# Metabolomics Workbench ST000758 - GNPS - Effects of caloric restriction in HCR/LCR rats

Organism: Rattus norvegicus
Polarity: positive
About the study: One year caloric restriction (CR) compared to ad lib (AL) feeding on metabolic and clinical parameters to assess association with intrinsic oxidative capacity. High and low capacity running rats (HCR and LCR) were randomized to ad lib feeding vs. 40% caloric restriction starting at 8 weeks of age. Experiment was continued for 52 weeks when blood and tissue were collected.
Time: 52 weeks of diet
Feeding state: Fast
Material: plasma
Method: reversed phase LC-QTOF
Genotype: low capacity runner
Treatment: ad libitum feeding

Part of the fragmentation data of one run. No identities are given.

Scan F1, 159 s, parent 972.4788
# mz|rel. int. (%)
581.239|20
637.299|100
638.309|10
654.326|39
972.475|18

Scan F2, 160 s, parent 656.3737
# mz|rel. int. (%)
526.182|6
527.184|12
582.243|16
583.246|39
638.305|7
639.307|100

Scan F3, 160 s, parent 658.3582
# mz|rel. int. (%)
529.193|5
583.248|5
584.249|12
585.251|27
640.314|5
641.313|100

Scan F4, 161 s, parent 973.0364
# mz|rel. int. (%)
525.177|4
581.240|22
582.244|11
637.300|100
638.306|66
639.311|5
654.327|37
655.332|24

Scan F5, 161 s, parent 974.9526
# mz|rel. int. (%)
581.237|16
582.242|10
583.244|7
637.301|100
638.305|59
639.307|51
640.310|23
641.315|6
654.329|20
655.329|14
656.335|12
657.336|6
659.283|50
974.960|67

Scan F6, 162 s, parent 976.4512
# mz|rel. int. (%)
525.185|3
581.238|15
582.242|10
583.244|5
637.300|78
638.304|73
639.305|38
640.310|10
642.308|4
654.330|13
655.335|13
656.333|7
659.285|50
660.286|54
661.289|27
662.288|7
967.949|6
976.457|100

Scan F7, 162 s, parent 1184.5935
# mz|rel. int. (%)
397.198|6
531.272|100
548.298|10
637.301|10
654.329|4
1184.593|44

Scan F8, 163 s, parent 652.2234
# mz|rel. int. (%)
184.073|20
635.286|100

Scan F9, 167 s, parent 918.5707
# mz|rel. int. (%)
282.279|4
525.182|4
581.241|18
637.301|83
918.572|100

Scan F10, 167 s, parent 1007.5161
# mz|rel. int. (%)
336.324|4
353.341|10
354.339|17
369.295|17
370.272|26
370.299|18
370.364|5
371.238|14
371.281|33
371.369|4
477.311|6
581.243|12
637.302|100
638.308|37
654.320|27
654.349|9
655.337|16
675.257|5
677.260|5
695.369|6
724.412|85
725.410|8
736.275|4
738.429|8
947.476|5
947.515|31
990.630|5
990.679|7

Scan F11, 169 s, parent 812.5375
# mz|rel. int. (%)
184.072|10
531.276|3
560.367|1
637.295|2
644.407|1
776.519|11
794.524|20
795.469|1
812.534|100

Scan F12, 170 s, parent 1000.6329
# mz|rel. int. (%)
151.096|34
347.314|43
364.340|100
531.272|5
553.275|15
554.254|19
560.378|12
637.307|8
654.335|10
940.375|8
940.538|17
982.592|8
982.631|8
983.569|4
994.975|5
1000.640|55

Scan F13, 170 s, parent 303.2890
# mz|rel. int. (%)
57.072|9
88.115|17
89.060|68
95.084|12
105.068|19
107.072|100
107.082|13
109.103|26
131.082|14
138.965|33
138.969|25
149.096|7
163.077|24
165.088|32
180.970|58
182.985|25
199.026|35
243.065|19
268.201|30
271.246|40
286.162|31

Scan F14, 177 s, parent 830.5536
# mz|rel. int. (%)
184.073|11
620.389|1
712.447|2
794.527|5
812.538|23
830.549|100

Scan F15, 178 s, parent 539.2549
# mz|rel. int. (%)
104.107|8
105.111|2
107.049|4
125.000|1
131.085|4
141.071|2
145.070|2
155.030|2
159.080|33
175.015|7
184.072|34
185.076|8
231.076|9
253.120|5
258.103|1
462.300|2
483.189|11
521.378|22
522.350|2
537.537|1
537.645|4
539.251|100

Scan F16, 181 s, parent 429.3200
# mz|rel. int. (%)
57.074|2
59.069|2
81.038|2
85.103|2
95.082|2
123.119|2
127.039|5
184.074|10
220.956|3
267.267|23
281.033|3
306.992|5
309.210|8
327.232|5
369.196|19
370.137|3
383.337|4
383.352|4
394.285|3
411.278|4
411.315|42
429.325|100

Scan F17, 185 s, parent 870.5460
# mz|rel. int. (%)
184.074|11
478.329|1
632.370|1
674.412|1
687.476|1
687.501|1
700.452|1
712.448|1
811.439|4
812.532|4
834.522|3
834.570|2
835.540|2
852.492|2
852.531|13
853.526|1
870.538|100

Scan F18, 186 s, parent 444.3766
# mz|rel. int. (%)
59.063|53
102.123|2
184.070|18
233.157|2
310.211|10
311.293|5
315.184|6
323.222|11
324.228|40
342.237|29
371.183|3
384.251|23
384.282|6
388.246|4
399.321|12
402.250|7
409.351|4
427.315|11
444.380|100

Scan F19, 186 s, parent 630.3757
# mz|rel. int. (%)
100.112|11
119.081|6
133.067|2
263.123|6
307.127|2
341.325|3
367.317|2
367.338|6
367.358|2
397.201|6
411.179|2
453.313|3
486.155|2
531.274|30
569.433|2
570.349|4
630.376|100

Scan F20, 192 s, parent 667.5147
# mz|rel. int. (%)
309.209|16
323.224|20
327.219|7
341.236|9
383.250|5
607.495|21
625.500|2
649.508|1
665.372|1
667.513|100

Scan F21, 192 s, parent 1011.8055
# mz|rel. int. (%)
667.515|100
727.536|14
951.785|4
1011.807|97

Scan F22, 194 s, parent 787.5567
# mz|rel. int. (%)
309.209|15
327.222|6
383.245|9
401.256|6
443.266|90
461.275|5
635.491|7
653.500|8
667.514|29
727.536|38
787.551|100

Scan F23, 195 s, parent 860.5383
# mz|rel. int. (%)
184.073|4
677.469|7
801.460|14
824.520|2
824.568|1
828.507|1
828.536|1
842.582|12
860.540|100

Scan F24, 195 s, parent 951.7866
# mz|rel. int. (%)
607.490|9
667.515|100
891.761|11
951.786|23

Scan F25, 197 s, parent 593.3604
# mz|rel. int. (%)
104.106|2
184.072|4
251.042|1
307.101|4
307.117|4
363.167|28
419.231|24
419.247|5
464.215|4
468.194|4
475.297|15
520.280|9
533.326|2
558.377|4
575.438|3
576.352|3
576.367|1
593.359|100

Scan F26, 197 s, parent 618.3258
# mz|rel. int. (%)
133.111|2
228.159|2
391.305|3
395.166|3
523.367|4
558.403|5
583.394|1
618.330|100

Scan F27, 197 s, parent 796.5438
# mz|rel. int. (%)
184.072|18
778.533|37
779.497|2
796.541|100

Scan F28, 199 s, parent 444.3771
# mz|rel. int. (%)
59.063|57
143.107|2
184.084|5
309.212|15
310.211|23
323.225|20
324.229|53
328.214|8
330.232|4
341.232|5
342.246|40
360.246|9
383.231|4
383.249|3
384.242|15
384.257|6
384.277|3
399.242|4
427.294|11
427.323|7
427.365|6
444.378|100

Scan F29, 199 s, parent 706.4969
# mz|rel. int. (%)
184.075|27
253.255|2
327.296|21
345.301|33
362.323|26
369.347|5
383.335|2
562.272|6
653.484|9
671.459|2
689.439|2
689.450|5
706.491|100

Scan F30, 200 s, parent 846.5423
# mz|rel. int. (%)
184.073|11
279.124|2
397.211|1
551.231|4
561.206|1
646.402|2
660.437|1
663.503|1
695.267|1
719.439|1
728.482|1
784.545|1
792.511|1
810.520|2
828.536|13
829.343|22
846.547|100

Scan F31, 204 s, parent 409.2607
# mz|rel. int. (%)
57.073|5
113.134|6
149.023|100
150.026|53
167.034|18
168.037|8
262.149|8
280.163|13
349.240|34
367.253|8
392.284|77
409.257|38

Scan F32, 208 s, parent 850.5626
# mz|rel. int. (%)
184.075|10
219.174|5
336.192|3
391.278|4
524.275|3
552.341|6
573.481|3
597.362|8
667.459|4
714.428|4
742.441|3
759.462|13
777.480|4
791.442|4
791.495|5
798.496|5
814.509|3
814.577|3
815.524|65
832.522|4
832.582|8
833.541|9
850.560|100

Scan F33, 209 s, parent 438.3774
# mz|rel. int. (%)
59.065|6
89.061|19
125.095|5
127.118|7
133.089|30
173.040|9
177.116|10
184.071|6
184.076|9
239.147|100
256.966|20
257.965|10
337.235|6
385.337|9
385.346|23
397.289|18
403.367|9
420.353|16
421.337|39
421.351|69
438.372|98

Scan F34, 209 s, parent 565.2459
# mz|rel. int. (%)
57.075|1
205.040|4
215.147|3
223.051|4
223.063|2
271.203|7
279.115|13
335.174|3
397.072|5
453.119|19
509.188|30
565.246|100

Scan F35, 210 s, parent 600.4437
# mz|rel. int. (%)
177.091|28
367.329|2
383.331|2
385.346|2
415.223|6
541.318|10
565.380|2
569.377|2
600.444|100

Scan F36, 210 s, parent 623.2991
# mz|rel. int. (%)
59.062|8
184.071|9
184.082|5
501.297|9
507.357|22
605.356|15
623.296|100

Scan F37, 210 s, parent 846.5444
# mz|rel. int. (%)
184.073|10
383.326|1
496.347|1
660.410|1
663.491|1
786.506|2
792.516|1
810.507|1
810.539|1
814.566|1
828.516|10
829.347|1
829.505|1
843.812|1
846.536|100

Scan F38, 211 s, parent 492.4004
# mz|rel. int. (%)
102.128|100
251.044|12
307.109|23
325.215|7
363.168|47
419.231|37
457.362|4
475.293|66
492.401|43

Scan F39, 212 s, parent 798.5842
# mz|rel. int. (%)
149.023|19
167.032|6
184.074|6
279.158|9
391.282|100
780.546|20

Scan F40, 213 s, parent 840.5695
# mz|rel. int. (%)
184.073|20
672.420|9
804.544|60
822.557|86
840.567|100

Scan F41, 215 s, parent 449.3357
# mz|rel. int. (%)
59.064|87
392.238|5
449.338|100

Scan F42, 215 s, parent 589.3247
# mz|rel. int. (%)
59.063|10
123.079|1
367.340|1
370.356|3
383.329|4
384.331|2
554.436|1
572.396|2
587.443|1
589.325|100

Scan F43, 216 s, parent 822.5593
# mz|rel. int. (%)
184.073|26
804.548|99
822.553|100

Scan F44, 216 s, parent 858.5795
# mz|rel. int. (%)
184.073|11
662.436|1
740.480|2
804.544|1
822.557|7
840.568|21
858.579|100

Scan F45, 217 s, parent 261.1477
# mz|rel. int. (%)
98.976|100
99.979|26
117.987|6
140.000|6
140.004|17
141.041|14
158.993|46
159.003|10
159.035|10
160.001|20
174.129|7
177.005|14
200.029|7
226.175|12

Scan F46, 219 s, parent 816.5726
# mz|rel. int. (%)
184.073|12
780.550|2
798.555|24
816.566|100

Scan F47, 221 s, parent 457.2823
# mz|rel. int. (%)
173.041|9
285.165|9
289.145|4
323.226|86
337.241|10
341.234|34
355.247|6
397.290|67
415.303|16
440.267|4
457.281|100

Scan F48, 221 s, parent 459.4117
# mz|rel. int. (%)
59.063|35
69.049|13
173.040|6
184.078|8
256.966|7
275.007|6
287.233|6
323.227|9
324.219|8
325.241|11
338.973|8
341.229|4
343.227|4
358.242|5
368.238|4
385.222|18
397.312|5
399.306|16
403.250|7
417.291|5
424.311|4
441.157|7
441.333|6
441.349|20
442.290|8
442.318|15
442.335|5
459.412|100

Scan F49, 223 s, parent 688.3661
# mz|rel. int. (%)
105.071|8
113.131|6
149.024|22
167.033|13
184.075|12
279.154|6
285.173|4
298.308|6
303.174|4
337.269|10
351.248|4
369.358|17
391.283|84
395.195|12
413.211|6
431.221|30
483.178|7
511.259|8
533.273|5
549.256|11
549.271|12
551.288|35
597.222|5
635.393|7
653.466|16
671.338|73
671.406|6
688.363|100

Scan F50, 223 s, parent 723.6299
# mz|rel. int. (%)
365.323|100
369.348|6
383.332|5
688.466|4
723.623|36

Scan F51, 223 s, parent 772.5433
# mz|rel. int. (%)
184.073|20
413.266|10
414.269|12
754.532|100
772.543|75
